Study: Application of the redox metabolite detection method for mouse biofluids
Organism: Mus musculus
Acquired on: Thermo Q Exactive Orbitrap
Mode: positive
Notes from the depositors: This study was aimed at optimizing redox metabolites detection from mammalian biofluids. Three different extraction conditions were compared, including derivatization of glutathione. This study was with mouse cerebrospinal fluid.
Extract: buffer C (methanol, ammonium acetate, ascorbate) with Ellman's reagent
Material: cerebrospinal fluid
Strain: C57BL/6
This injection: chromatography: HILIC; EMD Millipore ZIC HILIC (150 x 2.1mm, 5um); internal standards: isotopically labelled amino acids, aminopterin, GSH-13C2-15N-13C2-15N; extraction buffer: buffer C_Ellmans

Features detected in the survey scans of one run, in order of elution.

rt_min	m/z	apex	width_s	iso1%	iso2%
19.72	378.904	4.6e4	50	-	-
19.72	128.936	3.8e4	36	-	-
19.72	464.856	3.8e4	30	-	-
19.72	320.904	3.6e4	35	-	-
19.72	229.141	2.9e4	24	-	-
19.72	659.274	2.5e4	23	-	-
19.74	906.775	1.2e5	38	-	-
19.74	634.819	1.1e5	38	-	-
19.74	561.828	1.1e5	41	-	-
19.74	645.810	9.5e4	44	-	-
19.74	928.757	9.3e4	45	-	-
19.74	550.837	7.7e4	30	-	-
19.74	435.854	6.6e4	41	-	-
19.74	897.756	5.9e4	44	-	-
19.74	910.721	5.6e4	50	-	-
19.74	888.740	5.0e4	41	-	-
19.74	466.855	4.7e4	35	-	-
19.74	822.739	4.1e4	54	-	-
19.74	497.855	3.7e4	33	-	-
19.74	360.877	3.2e4	32	-	-
19.74	348.989	3.1e4	36	-	-
19.74	350.986	3.1e4	26	-	-
19.74	674.836	3.0e4	26	-	-
19.74	358.880	2.9e4	45	-	-
19.74	783.774	2.5e4	29	-	-
19.74	150.027	2.4e4	24	-	-
19.74	582.339	2.2e4	11	-	-
19.77	665.819	1.1e5	47	-	-
19.77	213.146	1.0e5	39	-	-
19.77	603.819	1.0e5	48	-	-
19.77	707.810	9.6e4	48	-	-
19.77	793.765	7.8e4	48	-	-
19.77	477.845	4.7e4	33	-	-
19.77	908.746	4.5e4	44	-	-
19.77	378.877	4.2e4	122	-	-
19.77	96.957	2.8e4	33	-	-
19.77	571.849	2.5e4	23	-	-
19.77	118.050	2.5e4	23	-	-
19.77	226.097	2.3e4	14	-	-
19.77	252.122	2.2e4	17	-	-
19.77	196.133	2.2e4	9	-	-
19.77	404.886	2.1e4	24	-	-
19.77	164.128	1.9e4	9	-	-
19.79	168.938	3.6e4	30	-	-
19.79	299.182	2.9e4	44	-	-
19.79	647.781	2.7e4	26	-	-
19.82	316.188	1.3e5	66	-	-
19.82	740.784	7.0e4	45	-	-
19.82	625.800	5.7e4	20	-	-
19.82	256.058	3.8e4	48	-	-
19.82	901.699	2.7e4	33	-	-
19.84	802.783	1.0e5	33	-	-
19.84	718.802	1.0e5	44	-	-
19.84	751.773	7.5e4	48	-	-
19.84	932.702	7.0e4	48	-	-
19.84	700.765	6.7e4	41	-	-
19.84	784.742	5.4e4	44	-	-
19.84	817.719	4.4e4	39	-	-
19.84	895.783	2.9e4	12	-	-
19.84	921.710	2.7e4	12	-	-
19.84	655.831	2.0e4	14	-	-
19.87	711.755	8.9e4	39	-	-
19.87	824.765	8.7e4	23	-	-
19.87	846.745	5.3e4	30	-	-
19.87	773.755	4.9e4	42	-	-
19.87	899.728	3.3e4	30	-	-
19.89	590.806	2.9e4	26	-	-
19.89	166.144	2.2e4	38	-	-
19.92	626.788	4.0e4	26	-	-
19.92	859.710	3.7e4	11	-	-
19.92	296.051	3.0e4	17	-	-
19.94	584.798	4.1e4	21	-	-
19.94	604.794	3.1e4	11	-	-
19.94	806.729	2.7e4	17	-	-
19.97	531.815	5.4e4	20	-	-
19.97	226.097	2.0e4	23	-	-
19.99	498.830	4.8e4	23	-	-
19.99	664.787	2.8e4	9	-	-
19.99	532.384	2.2e4	30	-	-
19.99	118.068	2.2e4	45	-	-
19.99	122.006	2.0e4	30	-	-
20.04	549.805	3.6e4	8	-	-
20.04	228.006	3.1e4	23	-	-
20.04	524.835	2.9e4	60	-	-
20.04	164.128	2.3e4	48	-	-
20.07	842.708	2.8e4	9	-	-
20.07	692.746	2.8e4	11	-	-
20.07	613.777	2.5e4	8	-	-
20.07	175.112	2.0e4	11	-	-
20.09	652.763	4.1e4	15	-	-
20.09	714.764	3.5e4	8	-	-
20.09	780.710	3.0e4	11	-	-
20.09	676.768	2.5e4	14	-	-
20.09	570.807	2.4e4	14	-	-
20.09	208.133	1.9e4	15	-	-
20.12	608.776	4.7e4	12	-	-
20.12	630.783	3.5e4	12	-	-
20.12	820.727	2.4e4	8	-	-
20.14	418.856	5.0e4	17	-	-
20.14	674.747	4.8e4	17	-	-
20.14	608.801	3.9e4	12	-	-
20.14	736.746	3.1e4	9	-	-
20.14	502.838	2.6e4	12	-	-
20.14	670.802	2.4e4	9	-	-
20.14	464.843	2.3e4	41	-	-
20.14	576.410	2.2e4	45	-	-
20.17	462.820	1.3e5	14	-	-
20.17	568.784	9.8e4	14	-	-
20.17	502.812	9.4e4	12	-	-
20.17	334.873	5.9e4	18	-	-
20.17	330.876	3.9e4	11	-	-
20.17	440.838	3.8e4	12	-	-
20.17	668.734	3.5e4	8	-	-
20.17	586.784	3.1e4	20	-	-
20.17	524.820	2.8e4	12	-	-
20.17	454.842	2.2e4	18	-	-
20.17	562.767	2.0e4	11	-	-
20.17	187.133	1.8e4	8	-	-
20.19	518.786	5.0e4	15	-	-
20.19	436.840	3.7e4	15	-	-
20.19	252.889	2.9e4	15	-	-
20.19	624.750	2.8e4	8	-	-
20.19	292.882	2.6e4	12	-	-
20.19	690.720	2.3e4	8	-	-
20.19	327.077	2.0e4	17	-	-
20.19	87.044	1.9e4	21	-	-
20.19	154.050	1.9e4	20	-	-
20.22	478.794	6.8e4	12	-	-
20.22	584.757	5.0e4	11	-	-
20.22	268.902	3.2e4	26	-	-
20.22	225.196	2.2e4	36	-	-
20.22	684.705	2.2e4	6	-	-
20.22	129.066	2.1e4	42	-	-
20.22	141.066	2.0e4	15	-	-
20.22	96.044	2.0e4	9	-	-
20.22	620.435	1.8e4	21	-	-
20.24	196.938	5.1e4	27	-	-
20.24	430.822	4.3e4	8	-	-
20.24	390.830	4.3e4	11	-	-
20.24	500.869	2.5e4	8	-	-
20.24	578.741	2.3e4	9	-	-
20.24	223.096	2.2e4	44	-	-
20.27	146.925	1.3e5	29	-	-
20.27	412.822	1.2e5	12	-	-
20.27	372.829	1.2e5	17	-	-
20.27	224.912	5.4e4	20	-	-
20.27	600.732	3.2e4	8	-	-
20.27	302.902	2.6e4	14	-	-
20.27	456.812	2.5e4	14	-	-
20.27	374.827	2.4e4	9	-	-
20.27	89.107	2.2e4	15	-	-
20.29	494.768	5.1e4	15	-	-
20.29	350.847	4.8e4	15	-	-
20.29	534.760	4.2e4	9	-	-
20.29	308.856	3.0e4	29	-	-
20.29	434.830	3.0e4	14	-	-
20.29	145.931	2.4e4	9	-	-
20.29	120.089	2.3e4	21	-	-
20.29	472.786	1.9e4	9	-	-
20.32	300.894	2.5e4	20	-	-
20.34	78.956	9.8e4	45	-	-
20.34	428.796	7.3e4	14	-	-
20.34	446.796	2.2e4	17	-	-
20.34	488.357	2.0e4	20	-	-
20.34	616.704	2.0e4	15	-	-
20.37	510.741	4.3e4	15	-	-
20.37	444.770	4.2e4	32	-	-
20.37	268.863	4.0e4	18	-	-
20.37	446.768	2.7e4	11	-	-
20.37	284.875	2.0e4	39	-	-
20.37	528.742	2.0e4	18	-	-
20.39	388.803	8.7e4	27	-	-
20.39	340.832	4.5e4	36	-	-
20.39	422.778	3.2e4	32	-	-
20.39	338.851	2.4e4	23	-	-
20.39	151.075	2.0e4	14	-	-
20.42	366.821	3.8e4	30	-	-
20.42	324.830	3.2e4	23	-	-
20.42	340.804	2.9e4	24	-	-
20.44	356.806	3.6e4	29	-	-
20.44	244.190	1.9e4	11	-	-
20.47	404.777	6.2e4	27	-	-
20.47	125.037	2.2e4	14	-	-
20.47	182.024	1.9e4	23	-	-
20.47	187.096	1.8e4	26	-	-
20.47	137.071	1.8e4	32	-	-
20.49	338.805	9.6e4	27	-	-
20.49	234.870	7.2e4	35	-	-
20.49	198.923	3.6e4	35	-	-
20.49	526.715	3.0e4	29	-	-
20.49	189.148	2.2e4	41	-	-
20.49	121.101	1.8e4	21	-	-
20.52	382.795	4.3e4	24	-	-
20.52	194.877	3.9e4	35	-	-
20.52	316.815	3.5e4	30	-	-
20.52	202.892	3.1e4	38	-	-
20.52	218.866	2.7e4	24	-	-
20.52	150.091	1.8e4	24	-	-
20.54	284.837	6.2e4	27	-	-
20.54	300.841	4.7e4	41	-	-
20.54	300.811	3.8e4	26	-	-
20.54	96.928	3.0e4	30	-	-
20.54	438.752	2.9e4	18	-	-
20.54	544.716	2.2e4	20	-	-
20.54	406.775	2.2e4	20	-	-
20.57	216.868	1.2e5	27	-	-
20.57	218.891	4.0e4	27	-	-
20.57	250.843	3.6e4	18	-	-
20.57	238.891	3.4e4	33	-	-
20.57	460.744	2.6e4	26	-	-
20.57	354.826	2.3e4	36	-	-
20.57	466.777	2.3e4	23	-	-
20.57	220.889	2.2e4	21	-	-
20.57	252.123	2.0e4	50	-	-
20.57	356.777	1.9e4	12	-	-
20.60	354.779	3.7e4	20	-	-
20.60	232.842	2.7e4	21	-	-
20.60	274.858	2.3e4	24	-	-
20.62	243.980	8.1e4	35	-	-
20.62	420.751	4.3e4	15	-	-
20.62	212.912	3.0e4	30	-	-
20.62	260.857	2.9e4	26	-	-
20.62	250.897	2.1e4	30	-	-
20.62	344.839	1.9e4	18	-	-
20.65	314.787	2.8e4	18	-	-
20.65	372.781	2.3e4	26	-	-
20.67	139.018	4.6e4	47	-	-
20.67	172.919	3.2e4	29	-	-
20.67	258.884	3.0e4	35	-	-
20.70	416.373	2.1e4	38	-	-
20.70	166.098	2.0e4	30	-	-
20.77	328.873	3.4e4	30	-	-
20.77	620.435	2.0e4	12	-	-
20.85	155.154	2.0e4	11	-	-
20.90	286.212	1.8e4	8	-	-
